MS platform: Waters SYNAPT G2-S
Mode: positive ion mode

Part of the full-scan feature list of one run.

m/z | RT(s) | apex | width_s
1078.8167 | 63 | 2.6e3 | 18
385.3459 | 63 | 2.5e3 | 37
395.2517 | 64 | 2.8e3 | 15
139.9641 | 64 | 2.4e3 | 28
296.2954 | 64 | 2.4e3 | 17
440.1551 | 64 | 2.2e3 | 27
333.1714 | 64 | 2.2e3 | 11
404.1195 | 64 | 2.0e3 | 15
553.3825 | 65 | 4.9e3 | 10
453.3673 | 65 | 3.0e3 | 12
384.2191 | 65 | 2.9e3 | 9
231.2112 | 65 | 1.9e3 | 8
627.4769 | 66 | 2.9e3 | 36
539.3952 | 66 | 2.8e3 | 12
368.2028 | 66 | 2.5e3 | 21
457.3492 | 66 | 2.3e3 | 6
762.3889 | 68 | 2.2e3 | 8
365.2050 | 69 | 4.2e3 | 22
328.0818 | 69 | 2.8e3 | 71
524.3603 | 69 | 2.5e3 | 12
351.2520 | 69 | 2.4e3 | 34
325.1828 | 70 | 2.9e3 | 37
482.4051 | 70 | 2.6e3 | 52
351.1813 | 70 | 2.5e3 | 40
767.3461 | 70 | 2.4e3 | 42
492.8621 | 70 | 2.0e3 | 20
775.4826 | 71 | 3.5e3 | 49
245.1384 | 71 | 2.4e3 | 10
413.3242 | 71 | 2.4e3 | 9
517.3699 | 72 | 2.6e3 | 35
309.1746 | 72 | 2.6e3 | 35
685.4615 | 72 | 2.4e3 | 12
593.4252 | 73 | 4.3e3 | 49
367.2573 | 73 | 2.7e3 | 6
431.2302 | 73 | 2.7e3 | 15
583.3972 | 73 | 2.7e3 | 13
439.3552 | 74 | 3.3e3 | 38
340.1722 | 74 | 2.6e3 | 25
423.1993 | 74 | 2.6e3 | 14
620.1598 | 74 | 2.3e3 | 43
548.9277 | 74 | 2.2e3 | 11
695.6364 | 74 | 2.0e3 | 11
598.4558 | 75 | 2.8e3 | 17
342.1736 | 75 | 2.7e3 | 19
437.2357 | 75 | 1.8e3 | 10
425.2643 | 78 | 2.4e3 | 9
667.9889 | 78 | 2.2e3 | 15
607.3917 | 79 | 3.4e3 | 28
385.2265 | 80 | 3.7e3 | 60
579.5343 | 80 | 2.4e3 | 25
313.3655 | 80 | 1.8e3 | 9
195.0883 | 81 | 2.6e3 | 28
327.2236 | 82 | 5.8e3 | 24
697.4386 | 82 | 3.4e3 | 60
529.4068 | 82 | 2.8e3 | 36
425.3741 | 82 | 2.7e3 | 23
367.2465 | 82 | 2.4e3 | 11
404.1198 | 82 | 2.3e3 | 9
494.5661 | 82 | 2.2e3 | 18
367.2146 | 82 | 2.1e3 | 8
599.3212 | 82 | 2.1e3 | 19
384.2204 | 83 | 2.5e3 | 10
331.1007 | 83 | 2.1e3 | 17
551.3307 | 84 | 4.0e3 | 85
497.3083 | 84 | 2.6e3 | 9
395.2771 | 84 | 2.3e3 | 24
509.4563 | 84 | 2.2e3 | 9
403.2231 | 84 | 2.2e3 | 12
539.3959 | 85 | 3.1e3 | 21
339.2890 | 85 | 2.0e3 | 16
265.9030 | 85 | 1.9e3 | 10
645.5048 | 87 | 2.8e3 | 33
383.2424 | 87 | 2.5e3 | 26
395.2518 | 88 | 2.6e3 | 22
663.4547 | 89 | 2.5e3 | 31
429.1872 | 89 | 2.3e3 | 11
115.9649 | 89 | 2.2e3 | 18
721.4762 | 89 | 2.2e3 | 4
453.3688 | 90 | 2.7e3 | 14
414.2154 | 90 | 2.3e3 | 20
133.9285 | 90 | 2.3e3 | 12
162.1002 | 90 | 1.9e3 | 17
365.2020 | 91 | 3.9e3 | 8
539.3515 | 91 | 3.6e3 | 63
369.2318 | 91 | 3.3e3 | 22
367.2149 | 91 | 2.7e3 | 21
363.3113 | 91 | 2.5e3 | 25
368.2027 | 91 | 2.5e3 | 25
408.1299 | 91 | 2.3e3 | 23
654.6013 | 91 | 1.9e3 | 9
535.3346 | 92 | 2.9e3 | 17
656.4966 | 92 | 2.8e3 | 55
637.4000 | 92 | 2.5e3 | 17
667.4295 | 92 | 2.4e3 | 17
409.2335 | 93 | 3.6e3 | 9
327.2182 | 93 | 3.0e3 | 14
339.2209 | 93 | 2.5e3 | 11
409.1337 | 94 | 2.6e3 | 9
767.3457 | 94 | 2.3e3 | 7
577.5185 | 94 | 2.3e3 | 22
